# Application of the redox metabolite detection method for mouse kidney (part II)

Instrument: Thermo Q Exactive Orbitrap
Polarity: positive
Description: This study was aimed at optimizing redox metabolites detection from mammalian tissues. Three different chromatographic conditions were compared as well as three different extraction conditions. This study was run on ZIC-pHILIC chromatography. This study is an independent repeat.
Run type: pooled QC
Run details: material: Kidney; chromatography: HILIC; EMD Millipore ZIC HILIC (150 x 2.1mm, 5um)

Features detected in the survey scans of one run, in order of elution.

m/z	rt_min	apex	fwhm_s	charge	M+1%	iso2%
266.896	19.61	3.9e4	51	-	-	-
250.933	19.61	3.2e4	19	-	-	-
235.080	19.61	3.2e4	13	-	-	-
758.220	19.61	2.9e4	30	-	-	-
456.857	19.61	2.7e4	15	-	-	-
276.914	19.64	4.2e4	37	-	-	-
435.855	19.64	3.8e4	19	-	-	-
342.886	19.64	3.2e4	36	-	-	-
312.907	19.66	1.4e5	39	-	-	-
128.949	19.66	5.7e4	18	-	-	-
906.775	19.66	5.2e4	30	-	-	-
139.050	19.66	5.0e4	13	-	-	-
485.828	19.66	4.1e4	34	-	-	-
381.878	19.66	3.9e4	37	-	-	-
656.776	19.66	3.8e4	40	-	-	-
884.793	19.66	3.3e4	25	-	-	-
236.073	19.66	2.7e4	10	-	-	-
234.077	19.69	2.9e5	76	-	-	-
526.883	19.69	1.9e5	37	-	-	-
208.938	19.69	1.9e5	43	-	-	-
592.828	19.69	1.8e5	34	-	-	-
464.883	19.69	1.7e5	37	-	-	-
654.829	19.69	1.7e5	31	-	-	-
380.900	19.69	1.6e5	40	-	-	-
206.943	19.69	1.4e5	55	-	-	-
716.830	19.69	8.2e4	31	-	-	-
464.844	19.69	6.5e4	46	-	-	-
398.885	19.69	5.5e4	37	-	-	-
601.847	19.69	5.1e4	19	-	-	-
634.819	19.69	4.3e4	25	-	-	-
610.865	19.69	4.1e4	34	-	-	-
539.846	19.69	3.3e4	21	-	-	-
420.866	19.69	3.3e4	31	-	-	-
707.811	19.69	3.2e4	19	-	-	-
496.820	19.69	3.1e4	13	-	-	-
195.088	19.69	2.9e4	9	-	-	-
444.849	19.71	8.4e4	57	-	-	-
804.758	19.71	7.2e4	33	-	-	-
166.975	19.71	4.7e4	36	-	-	-
212.033	19.71	4.6e4	31	-	-	-
286.928	19.74	1.3e5	40	-	-	-
584.802	19.74	7.2e4	25	-	-	-
478.839	19.74	6.1e4	43	-	-	-
600.808	19.74	3.2e4	36	-	-	-
354.895	19.74	2.8e4	33	-	-	-
626.787	19.74	2.7e4	19	-	-	-
570.847	19.76	2.3e5	33	-	-	-
530.830	19.76	2.1e5	33	-	-	-
636.794	19.76	1.9e5	31	-	-	-
658.774	19.76	1.6e5	33	-	-	-
665.820	19.76	6.0e4	18	-	-	-
643.838	19.76	5.8e4	25	-	-	-
531.816	19.76	5.4e4	25	-	-	-
698.765	19.76	5.1e4	33	-	-	-
644.769	19.76	4.9e4	42	-	-	-
541.817	19.76	4.7e4	27	-	-	-
256.059	19.76	4.6e4	40	-	-	-
690.762	19.76	4.6e4	22	-	-	-
612.838	19.76	4.5e4	24	-	-	-
581.838	19.76	4.5e4	25	-	-	-
811.802	19.76	4.5e4	13	-	-	-
696.820	19.76	4.4e4	28	-	-	-
800.811	19.76	4.3e4	27	-	-	-
487.841	19.76	4.1e4	28	-	-	-
685.829	19.76	4.1e4	27	-	-	-
498.831	19.76	3.9e4	19	-	-	-
674.837	19.76	3.8e4	19	-	-	-
623.828	19.76	3.7e4	25	-	-	-
615.797	19.76	3.6e4	22	-	-	-
749.802	19.76	3.3e4	18	-	-	-
74.060	19.76	3.3e4	57	-	-	-
637.778	19.76	3.2e4	30	-	-	-
603.817	19.76	3.2e4	18	-	-	-
356.897	19.76	2.8e4	10	-	-	-
751.772	19.76	2.7e4	9	-	-	-
358.892	19.79	1.7e5	37	-	-	-
652.757	19.79	1.1e5	43	-	-	-
720.776	19.79	1.0e5	30	-	-	-
538.805	19.79	5.7e4	48	-	-	-
272.915	19.79	3.6e4	42	-	-	-
728.751	19.79	3.1e4	37	-	-	-
350.892	19.79	3.1e4	42	-	-	-
332.005	19.79	2.8e4	12	-	-	-
550.837	19.79	2.6e4	22	-	-	-
320.904	19.79	2.6e4	21	-	-	-
614.811	19.81	1.7e5	33	-	-	-
698.793	19.81	1.4e5	33	-	-	-
378.879	19.81	1.3e5	39	-	-	-
548.865	19.81	1.2e5	34	-	-	-
358.918	19.81	8.4e4	43	-	-	-
822.793	19.81	6.9e4	28	-	-	-
551.811	19.81	6.5e4	10	-	-	-
826.739	19.81	5.5e4	24	-	-	-
742.755	19.81	5.4e4	31	-	-	-
328.910	19.81	4.6e4	60	-	-	-
162.953	19.81	4.2e4	55	-	-	-
561.828	19.81	3.1e4	18	-	-	-
844.774	19.81	3.0e4	22	-	-	-
645.810	19.81	2.8e4	7	-	-	-
486.864	19.84	2.3e5	36	-	-	-
508.847	19.84	2.0e5	36	-	-	-
632.847	19.84	1.3e5	33	-	-	-
358.880	19.84	8.5e4	49	-	-	-
782.775	19.84	8.3e4	28	-	-	-
738.812	19.84	8.1e4	25	-	-	-
764.738	19.84	6.4e4	34	-	-	-
630.777	19.84	5.1e4	46	-	-	-
676.771	19.84	4.8e4	36	-	-	-
736.741	19.84	4.4e4	45	-	-	-
727.820	19.84	3.8e4	24	-	-	-
694.847	19.84	3.7e4	24	-	-	-
590.806	19.84	3.5e4	22	-	-	-
187.133	19.84	3.0e4	34	-	-	-
500.820	19.84	3.0e4	24	-	-	-
180.964	19.86	2.2e5	55	-	-	-
676.811	19.86	1.5e5	30	-	-	-
592.802	19.86	1.3e5	33	-	-	-
484.843	19.86	7.9e4	42	-	-	-
212.936	19.86	5.7e4	43	-	-	-
692.750	19.86	5.6e4	42	-	-	-
760.792	19.86	4.8e4	21	-	-	-
780.802	19.86	4.0e4	21	-	-	-
928.756	19.86	3.6e4	31	-	-	-
147.080	19.86	3.1e4	51	-	-	-
484.895	19.89	2.7e5	48	1	8	-
252.928	19.89	2.5e5	39	-	-	-
418.871	19.89	5.7e4	34	-	-	-
274.936	19.89	5.5e4	43	-	-	-
412.867	19.89	5.2e4	45	-	-	-
236.922	19.89	5.0e4	40	-	-	-
332.999	19.89	3.4e4	67	-	-	-
257.247	19.89	3.0e4	30	-	-	-
120.102	19.89	2.7e4	30	-	-	-
403.232	19.89	2.7e4	34	-	-	-
798.712	19.89	2.7e4	36	-	-	-
414.850	19.91	2.0e5	49	-	-	-
372.874	19.91	6.4e4	46	-	-	-
542.800	19.91	3.2e4	15	-	-	-
317.191	19.91	3.2e4	51	-	-	-
100.039	19.91	2.8e4	19	-	-	-
586.786	19.94	9.7e4	43	-	-	-
306.902	19.94	9.6e4	54	-	-	-
570.809	19.94	5.1e4	43	-	-	-
346.895	19.94	4.9e4	43	-	-	-
758.721	19.94	4.8e4	39	-	-	-
494.815	19.94	4.4e4	57	-	-	-
128.958	19.94	4.2e4	12	-	-	-
342.170	19.94	4.0e4	66	-	-	-
820.724	19.94	3.6e4	42	-	-	-
346.883	19.94	3.0e4	21	-	-	-
750.733	19.96	4.5e4	31	-	-	-
240.930	19.96	3.7e4	60	-	-	-
572.792	19.96	2.8e4	13	-	-	-
189.148	19.96	2.7e4	31	-	-	-
400.856	20.04	4.0e4	18	-	-	-
674.748	20.04	3.3e4	6	-	-	-
292.882	20.04	3.3e4	14	-	-	-
502.812	20.06	6.9e4	13	-	-	-
480.856	20.06	5.8e4	11	-	-	-
224.912	20.06	4.1e4	18	-	-	-
608.800	20.06	3.8e4	13	-	-	-
138.091	20.06	3.8e4	168	-	-	-
456.802	20.06	3.5e4	8	-	-	-
670.803	20.06	3.2e4	6	-	-	-
123.080	20.06	2.7e4	36	-	-	-
356.856	20.09	2.7e5	17	-	-	-
396.848	20.09	2.0e5	16	-	-	-
462.820	20.09	1.9e5	13	-	-	-
568.785	20.09	6.9e4	16	-	-	-
268.902	20.09	6.5e4	20	-	-	-
562.767	20.09	6.2e4	11	-	-	-
322.877	20.09	5.6e4	30	-	-	-
374.903	20.09	5.4e4	21	-	-	-
430.823	20.09	4.8e4	20	-	-	-
524.820	20.09	4.2e4	9	-	-	-
422.864	20.09	4.1e4	28	-	-	-
502.838	20.09	3.8e4	14	-	-	-
518.786	20.09	3.5e4	12	-	-	-
668.732	20.09	3.1e4	11	-	-	-
394.853	20.09	3.0e4	6	-	-	-
540.794	20.09	2.8e4	9	-	-	-
234.134	20.09	2.7e4	84	-	-	-
174.112	20.09	2.7e4	35	-	-	-
334.873	20.11	1.9e5	17	-	-	-
324.859	20.11	1.1e5	18	-	-	-
390.831	20.11	1.1e5	14	-	-	-
478.794	20.11	8.3e4	15	-	-	-
418.856	20.11	7.6e4	18	-	-	-
440.839	20.11	7.5e4	15	-	-	-
496.794	20.11	5.6e4	14	-	-	-
542.857	20.11	4.1e4	17	-	-	-
328.881	20.11	3.9e4	14	-	-	-
584.758	20.11	3.6e4	9	-	-	-
602.758	20.11	3.5e4	11	-	-	-
186.918	20.11	3.3e4	29	-	-	-
412.822	20.14	9.9e4	18	-	-	-
312.892	20.14	7.3e4	17	-	-	-
252.889	20.14	5.5e4	21	-	-	-
382.842	20.14	4.9e4	26	-	-	-
396.874	20.14	4.0e4	17	-	-	-
466.826	20.14	4.0e4	12	-	-	-
460.821	20.14	3.0e4	24	-	-	-
209.068	20.14	2.7e4	23	-	-	-
179.990	20.14	2.7e4	27	-	-	-
284.867	20.16	1.3e5	26	-	-	-
500.869	20.16	5.2e4	23	-	-	-
183.138	20.16	3.1e4	33	-	-	-
297.960	20.16	2.8e4	18	-	-	-
242.910	20.19	5.0e4	23	-	-	-
404.824	20.19	4.5e4	21	-	-	-
512.768	20.19	4.1e4	17	-	-	-
372.830	20.21	1.5e5	17	-	-	-
494.768	20.21	7.2e4	14	-	-	-
434.830	20.21	4.9e4	23	-	-	-
496.830	20.21	4.2e4	14	-	-	-
456.812	20.21	4.1e4	18	-	-	-
416.830	20.21	2.9e4	9	-	-	-
306.858	20.24	2.9e5	23	-	-	-
350.848	20.24	1.1e5	23	-	-	-
558.830	20.24	3.5e4	14	-	-	-
412.848	20.24	3.3e4	20	-	-	-
488.749	20.24	3.3e4	17	-	-	-
257.967	20.24	2.7e4	27	-	-	-
406.804	20.26	6.7e4	21	-	-	-
308.856	20.26	4.2e4	24	-	-	-
256.263	20.26	3.2e4	24	-	-	-
351.937	20.26	2.9e4	14	-	-	-
218.042	20.26	2.7e4	24	-	-	-
388.803	20.29	1.6e5	25	-	-	-
428.796	20.29	8.8e4	24	-	-	-
510.742	20.29	5.3e4	36	-	-	-
304.862	20.29	5.1e4	39	-	-	-
528.742	20.29	4.1e4	28	-	-	-
512.804	20.29	3.6e4	21	-	-	-
446.795	20.29	3.5e4	33	-	-	-
344.855	20.29	2.7e4	15	-	-	-
268.863	20.31	7.1e4	51	-	-	-
594.717	20.31	2.9e4	11	-	-	-
324.830	20.34	5.9e4	39	-	-	-
390.802	20.34	3.0e4	14	-	-	-
574.804	20.36	3.7e4	36	-	-	-
504.733	20.36	3.2e4	12	-	-	-
161.905	20.36	3.0e4	42	-	-	-
758.220	20.36	2.9e4	30	-	-	-
550.760	20.36	2.9e4	15	-	-	-
610.690	20.39	3.3e4	16	-	-	-
156.077	20.39	2.9e4	15	-	-	-
322.832	20.41	2.4e5	44	-	-	-
404.777	20.41	1.1e5	36	-	-	-
444.770	20.41	6.1e4	41	-	-	-
472.786	20.41	4.5e4	17	-	-	-
544.716	20.41	4.3e4	42	-	-	-
384.794	20.44	4.9e4	30	-	-	-
258.884	20.44	4.8e4	47	-	-	-
628.734	20.44	4.0e4	27	-	-	-
332.005	20.44	2.7e4	7	-	-	-
566.734	20.46	3.5e4	27	-	-	-
360.829	20.46	3.3e4	38	-	-	-
476.198	20.46	3.1e4	48	-	-	-
462.740	20.46	2.9e4	18	-	-	-
306.884	20.46	2.7e4	15	-	-	-
198.923	20.49	9.3e4	41	-	-	-
96.928	20.49	6.5e4	35	-	-	-
218.891	20.49	4.4e4	30	-	-	-
366.822	20.51	1.1e5	44	-	-	-
422.778	20.51	7.1e4	45	-	-	-
460.744	20.51	6.0e4	35	-	-	-
322.858	20.51	5.3e4	30	-	-	-
504.723	20.51	5.0e4	39	-	-	-
590.779	20.51	4.9e4	36	-	-	-
528.778	20.51	4.9e4	32	-	-	-
436.725	20.51	3.4e4	27	-	-	-
243.980	20.54	1.2e5	39	-	-	-
284.837	20.54	1.2e5	41	-	-	-
260.857	20.54	1.2e5	35	-	-	-
238.891	20.54	9.8e4	44	-	-	-
344.840	20.54	8.9e4	41	-	-	-
420.751	20.54	8.6e4	32	-	-	-
438.753	20.54	7.4e4	30	-	-	-
444.795	20.54	7.4e4	35	-	-	-
482.752	20.54	6.0e4	27	-	-	-
454.727	20.54	4.7e4	25	-	-	-
626.663	20.54	4.5e4	32	-	-	-
622.726	20.54	4.0e4	24	-	-	-
520.697	20.54	3.9e4	32	-	-	-
480.762	20.54	3.1e4	35	-	-	-
422.749	20.54	3.0e4	30	-	-	-
608.750	20.54	2.7e4	19	-	-	-
218.866	20.56	9.0e4	38	-	-	-
320.836	20.56	6.4e4	29	-	-	-
466.778	20.56	5.2e4	38	-	-	-
406.775	20.56	3.7e4	38	-	-	-
560.690	20.56	3.3e4	25	-	-	-
368.819	20.56	3.0e4	27	-	-	-
180.871	20.56	2.8e4	25	-	-	-
558.663	20.56	2.7e4	20	-	-	-
338.806	20.59	1.8e5	36	-	-	-
382.796	20.59	1.4e5	33	-	-	-
606.753	20.59	5.9e4	33	-	-	-
526.716	20.59	5.6e4	36	-	-	-
492.768	20.59	4.4e4	42	-	-	-
582.709	20.59	4.3e4	27	-	-	-
318.813	20.59	3.3e4	30	-	-	-
400.768	20.59	3.3e4	21	-	-	-
440.750	20.59	2.9e4	24	-	-	-
410.819	20.61	6.2e4	35	-	-	-
376.787	20.61	5.8e4	24	-	-	-
362.811	20.61	3.0e4	22	-	-	-
278.829	20.61	2.8e4	18	-	-	-
152.920	20.61	2.8e4	23	-	-	-
276.831	20.64	9.8e4	23	-	-	-
354.780	20.64	9.6e4	24	-	-	-
356.807	20.64	8.1e4	45	-	-	-
332.789	20.64	6.0e4	30	-	-	-
340.804	20.64	5.9e4	32	-	-	-
356.778	20.64	4.4e4	32	-	-	-
274.858	20.64	3.9e4	35	-	-	-
198.898	20.64	3.7e4	35	-	-	-
212.912	20.64	3.6e4	41	-	-	-
666.690	20.64	2.9e4	17	-	-	-
498.725	20.64	2.8e4	11	-	-	-
314.787	20.66	1.1e5	26	-	-	-
232.841	20.66	1.0e5	26	-	-	-
328.874	20.66	9.8e4	42	-	-	-
360.814	20.66	9.1e4	30	-	-	-
398.771	20.66	7.8e4	25	-	-	-
138.919	20.66	5.5e4	32	-	-	-
332.842	20.66	4.5e4	33	-	-	-
234.839	20.66	3.5e4	27	-	-	-
294.857	20.66	2.9e4	33	-	-	-
300.811	20.69	1.2e5	30	-	-	-
250.843	20.69	1.2e5	33	-	-	-
254.865	20.69	6.2e4	24	-	-	-
372.781	20.69	5.8e4	32	-	-	-
544.752	20.69	4.9e4	23	-	-	-
338.832	20.69	4.5e4	27	-	-	-
542.689	20.69	4.4e4	27	-	-	-
644.708	20.69	4.3e4	21	-	-	-
252.841	20.69	3.0e4	24	-	-	-
172.919	20.71	8.9e4	30	-	-	-
250.897	20.71	5.6e4	35	-	-	-
460.769	20.71	5.2e4	24	-	-	-
316.785	20.71	4.5e4	24	-	-	-
330.871	20.71	3.0e4	6	-	-	-
316.815	20.74	1.3e5	39	-	-	-
288.006	20.74	5.2e4	29	-	-	-
496.736	20.74	3.0e4	28	-	-	-
436.772	20.76	3.2e4	39	-	-	-
244.883	20.79	2.9e4	44	-	-	-
216.837	20.86	3.1e4	23	-	-	-
